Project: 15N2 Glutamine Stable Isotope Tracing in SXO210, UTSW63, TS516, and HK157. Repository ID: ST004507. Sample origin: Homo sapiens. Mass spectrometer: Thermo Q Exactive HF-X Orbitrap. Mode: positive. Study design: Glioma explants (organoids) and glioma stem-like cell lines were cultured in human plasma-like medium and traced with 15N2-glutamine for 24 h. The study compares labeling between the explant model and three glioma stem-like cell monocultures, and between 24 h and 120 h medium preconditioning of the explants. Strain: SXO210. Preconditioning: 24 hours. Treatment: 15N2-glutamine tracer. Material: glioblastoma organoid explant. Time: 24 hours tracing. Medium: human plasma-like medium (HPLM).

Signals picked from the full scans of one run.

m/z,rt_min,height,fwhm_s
134.124,4.37,5.2e4,14
206.066,4.37,4.8e4,9
134.115,4.39,4.1e5,10
134.120,4.39,3.4e5,13
182.117,4.39,2.5e5,13
134.146,4.39,1.8e5,9
134.123,4.39,1.4e5,8
134.126,4.39,1.1e5,12
512.413,4.39,5.6e4,17
159.117,4.39,4.6e4,8
99.055,4.41,6.5e5,73
179.063,4.41,5.6e4,14
235.080,4.41,4.7e4,17
198.185,4.41,4.4e4,20
231.134,4.41,3.9e4,29
116.107,4.43,3.3e5,16
269.100,4.43,2.9e5,9
144.927,4.43,2.0e5,41
160.113,4.43,1.4e5,15
372.077,4.43,1.3e5,9
96.044,4.43,1.2e5,6
169.133,4.43,1.2e5,6
137.058,4.43,1.1e5,9
135.114,4.43,7.8e4,12
138.055,4.43,7.3e4,15
200.968,4.43,5.5e4,13
86.082,4.43,5.2e4,10
405.198,4.43,4.7e4,12
189.113,4.43,4.6e4,21
377.144,4.45,2.1e5,15
372.310,4.45,1.2e5,6
482.403,4.45,9.1e4,22
81.070,4.45,9.0e4,17
212.101,4.45,8.4e4,8
479.190,4.45,7.0e4,8
200.164,4.45,6.9e4,27
74.061,4.45,6.0e4,12
212.037,4.45,5.9e4,37
629.549,4.45,5.5e4,6
241.203,4.45,4.7e4,23
808.581,4.45,4.5e4,10
251.053,4.45,4.1e4,7
104.107,4.47,5.1e5,14
87.100,4.47,3.0e5,14
134.147,4.47,2.3e5,9
311.159,4.47,1.3e5,17
249.123,4.47,1.1e5,10
231.123,4.47,7.2e4,12
526.429,4.47,5.7e4,35
332.169,4.47,4.1e4,16
460.216,4.49,1.3e6,10
148.042,4.49,9.6e5,8
164.128,4.49,2.4e5,13
253.127,4.49,2.3e5,14
276.983,4.49,1.3e5,13
124.039,4.49,4.6e4,17
171.149,4.51,1.4e6,8
176.037,4.51,2.1e5,10
166.107,4.51,8.1e4,15
132.065,4.51,5.4e4,24
270.109,4.51,4.9e4,14
216.195,4.51,4.0e4,20
290.195,4.53,9.4e4,12
226.143,4.53,7.3e4,10
232.172,4.53,4.8e4,7
232.088,4.55,1.3e5,13
173.080,4.55,1.0e5,12
275.109,4.55,8.1e4,7
160.096,4.55,6.8e4,57
615.259,4.55,5.9e4,15
250.177,4.55,5.6e4,6
232.182,4.55,5.5e4,8
85.028,4.57,5.4e5,13
270.153,4.57,3.1e5,10
81.045,4.57,1.8e5,81
514.393,4.57,1.2e5,6
388.253,4.57,5.9e4,8
663.451,4.57,5.9e4,23
185.092,4.57,5.2e4,17
166.086,4.57,5.2e4,17
145.985,4.57,4.4e4,9
470.236,4.59,4.1e5,24
152.021,4.59,1.9e5,13
144.101,4.59,1.2e5,16
129.065,4.59,6.7e4,19
400.243,4.59,6.2e4,14
120.065,4.59,5.2e4,19
222.083,4.59,5.0e4,23
218.138,4.60,2.9e5,10
234.133,4.60,2.3e5,10
225.251,4.60,2.0e5,21
125.096,4.60,1.4e5,15
423.181,4.60,5.3e4,17
284.330,4.60,5.1e4,15
179.063,4.60,4.9e4,21
171.149,4.62,1.5e6,8
188.128,4.62,1.3e6,10
114.088,4.62,6.3e5,7
301.185,4.62,5.7e5,8
115.063,4.62,5.0e5,12
180.101,4.62,2.8e5,10
225.249,4.62,2.5e5,9
114.058,4.62,1.9e5,8
160.901,4.62,1.4e5,17
118.065,4.62,1.2e5,16
152.107,4.62,1.1e5,13
80.948,4.62,9.0e4,34
452.320,4.62,7.1e4,34
151.096,4.62,6.7e4,21
352.304,4.62,6.4e4,20
465.142,4.62,6.0e4,26
167.081,4.62,5.7e4,49
98.060,4.62,5.5e4,17
113.107,4.62,5.3e4,20
77.817,4.62,4.9e4,31
228.122,4.62,4.9e4,13
175.089,4.62,4.6e4,22
235.120,4.64,9.7e5,23
210.109,4.64,7.8e5,14
142.122,4.64,5.5e5,13
114.044,4.64,5.0e5,5
136.048,4.64,4.7e5,9
114.069,4.64,3.9e5,15
114.072,4.64,2.1e5,9
107.085,4.64,1.9e5,12
153.091,4.64,1.7e5,12
114.076,4.64,1.5e5,8
112.895,4.64,8.7e4,26
135.080,4.64,7.5e4,14
300.469,4.64,7.4e4,27
114.388,4.64,7.3e4,9
113.090,4.64,6.0e4,31
110.060,4.64,5.5e4,16
86.060,4.66,1.5e6,14
469.233,4.66,1.3e6,26
114.069,4.66,8.5e5,9
114.071,4.66,3.2e5,9
124.112,4.66,3.1e5,8
226.083,4.66,1.7e5,15
114.077,4.66,1.4e5,9
234.150,4.66,1.1e5,9
114.081,4.66,1.1e5,8
233.914,4.66,8.8e4,37
471.240,4.66,5.7e4,20
168.113,4.66,4.9e4,17
77.805,4.66,4.6e4,8
145.133,4.68,1.3e5,14
210.133,4.68,1.1e5,13
138.066,4.68,1.0e5,9
200.968,4.68,5.4e4,9
468.387,4.68,4.3e4,6
325.153,4.70,2.2e5,17
188.091,4.70,2.0e5,13
93.045,4.70,1.5e5,7
212.088,4.70,9.9e4,14
102.055,4.70,7.2e4,27
212.037,4.70,5.7e4,17
213.094,4.70,5.2e4,17
415.210,4.70,4.7e4,13
141.065,4.70,4.2e4,15
134.071,4.70,3.9e4,16
250.144,4.72,2.8e5,8
115.086,4.72,1.3e5,15
310.146,4.72,1.2e5,5
314.087,4.72,9.4e4,7
309.150,4.72,7.9e4,6
226.143,4.72,6.1e4,8
405.198,4.72,6.0e4,14
229.198,4.72,4.3e4,7
433.329,4.72,4.3e4,12
212.100,4.74,1.5e5,14
212.101,4.74,1.3e5,14
212.103,4.74,1.0e5,9
215.069,4.74,1.0e5,5
118.090,4.74,8.3e4,9
166.072,4.74,7.9e4,6
257.149,4.74,7.7e4,12
127.050,4.74,7.6e4,6
194.084,4.74,6.6e4,41
168.068,4.74,5.7e4,10
750.541,4.74,5.6e4,5
759.571,4.74,4.9e4,14
189.113,4.74,4.9e4,16
206.066,4.74,4.8e4,13
326.279,4.74,4.6e4,16
210.073,4.74,4.6e4,7
157.097,4.74,4.3e4,12
312.127,4.74,3.9e4,5
104.070,4.76,7.3e5,17
284.609,4.76,9.6e4,20
172.096,4.76,6.2e4,12
212.164,4.76,5.8e4,14
98.071,4.76,5.1e4,15
272.149,4.76,3.8e4,13
621.365,4.78,5.4e4,8
514.393,4.80,5.9e4,14
249.148,4.80,5.3e4,9
401.343,4.80,4.9e4,8
114.091,4.82,6.5e5,15
102.091,4.82,6.4e5,15
